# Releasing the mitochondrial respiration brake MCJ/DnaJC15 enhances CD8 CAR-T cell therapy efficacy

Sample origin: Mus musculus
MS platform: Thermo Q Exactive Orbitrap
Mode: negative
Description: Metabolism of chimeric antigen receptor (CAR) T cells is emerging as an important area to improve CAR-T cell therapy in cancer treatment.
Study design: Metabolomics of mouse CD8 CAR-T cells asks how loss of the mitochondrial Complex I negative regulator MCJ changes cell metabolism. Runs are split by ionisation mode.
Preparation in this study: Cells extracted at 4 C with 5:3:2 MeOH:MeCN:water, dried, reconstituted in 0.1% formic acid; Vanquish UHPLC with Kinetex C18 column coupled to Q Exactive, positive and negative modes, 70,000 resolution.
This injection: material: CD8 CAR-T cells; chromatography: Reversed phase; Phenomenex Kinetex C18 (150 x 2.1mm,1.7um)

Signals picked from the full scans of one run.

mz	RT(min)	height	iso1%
428.874	2.21	8.7e5	-
430.871	2.21	8.0e5	-
116.929	2.22	2.9e6	-
225.150	2.22	1.4e6	12
171.139	2.22	1.2e6	-
411.170	2.23	2.1e6	-
71.014	2.23	1.7e6	-
377.299	2.23	1.2e6	-
269.212	2.23	8.1e5	-
315.254	2.24	2.3e7	19
351.231	2.24	2.6e6	22
257.176	2.24	5.0e7	15
563.381	2.24	2.6e6	35
134.895	2.24	1.9e6	-
83.050	2.24	1.1e6	-
449.294	2.24	9.9e5	29
352.202	2.24	8.6e5	-
127.040	2.24	7.2e5	-
389.309	2.24	8.7e7	23
375.293	2.24	6.3e7	21
351.203	2.24	2.0e7	13
365.218	2.24	1.3e7	14
305.197	2.24	1.1e7	13
587.471	2.24	7.3e6	37
519.391	2.24	5.2e6	33
378.250	2.24	1.1e6	23
403.325	2.24	8.3e5	-
403.289	2.24	7.2e5	-
306.197	2.24	7.0e5	28
313.079	2.25	1.2e6	-
353.228	2.25	8.2e5	21
145.963	2.25	1.6e6	-
116.929	2.26	1.1e7	-
171.139	2.27	5.8e6	13
71.014	2.27	2.1e6	-
367.215	2.28	8.8e5	-
501.435	2.29	1.8e6	35
134.895	2.29	1.6e6	-
477.344	2.29	6.5e5	29
71.014	2.29	2.6e6	-
271.228	2.30	2.1e6	13
313.239	2.30	1.2e6	18
116.929	2.31	2.6e7	-
327.254	2.31	1.1e6	24
311.169	2.33	2.1e6	23
366.222	2.33	1.8e6	-
425.185	2.33	1.7e6	-
269.212	2.33	1.4e6	18
185.155	2.33	8.9e5	-
443.242	2.33	8.6e5	-
297.153	2.33	8.3e5	-
342.178	2.33	7.4e5	-
429.250	2.33	7.4e5	30
389.292	2.33	6.4e5	-
117.929	2.33	3.5e6	-
343.171	2.33	2.1e6	-
341.174	2.34	5.3e6	-
392.309	2.34	6.6e5	-
71.014	2.36	2.6e6	-
185.155	2.36	1.3e6	17
339.200	2.36	8.3e5	-
112.986	2.36	7.1e5	-
329.288	2.36	6.9e5	22
117.929	2.36	3.9e6	-
297.244	2.36	1.8e6	16
134.895	2.36	1.4e6	-
515.450	2.36	7.6e5	32
277.184	2.36	6.6e5	-
165.041	2.38	1.2e6	6
257.176	2.38	1.1e6	16
145.963	2.39	1.6e6	-
325.184	2.40	1.7e6	-
118.927	2.40	1.2e6	-
117.929	2.41	4.3e6	-
158.939	2.41	1.6e6	-
145.963	2.42	1.5e6	-
71.014	2.42	2.4e6	-
223.028	2.43	1.0e6	-
239.060	2.44	2.8e6	-
385.260	2.44	6.8e5	21
313.079	2.44	1.1e6	-
117.929	2.45	4.1e6	-
199.170	2.45	9.1e5	-
65.015	2.45	9.0e5	-
116.929	2.45	3.6e7	-
199.170	2.47	3.1e6	16
529.466	2.47	2.3e6	33
158.939	2.47	1.9e6	3
134.895	2.47	1.4e6	-
145.963	2.48	1.6e6	-
134.895	2.49	1.8e6	-
248.080	2.49	8.7e5	-
297.244	2.49	7.9e5	18
299.259	2.49	7.0e5	-
116.929	2.51	4.3e7	-
114.934	2.51	2.2e6	-
145.963	2.51	1.5e6	-
251.096	2.51	6.6e5	-
158.939	2.53	2.4e6	-
867.187	2.53	6.6e5	-
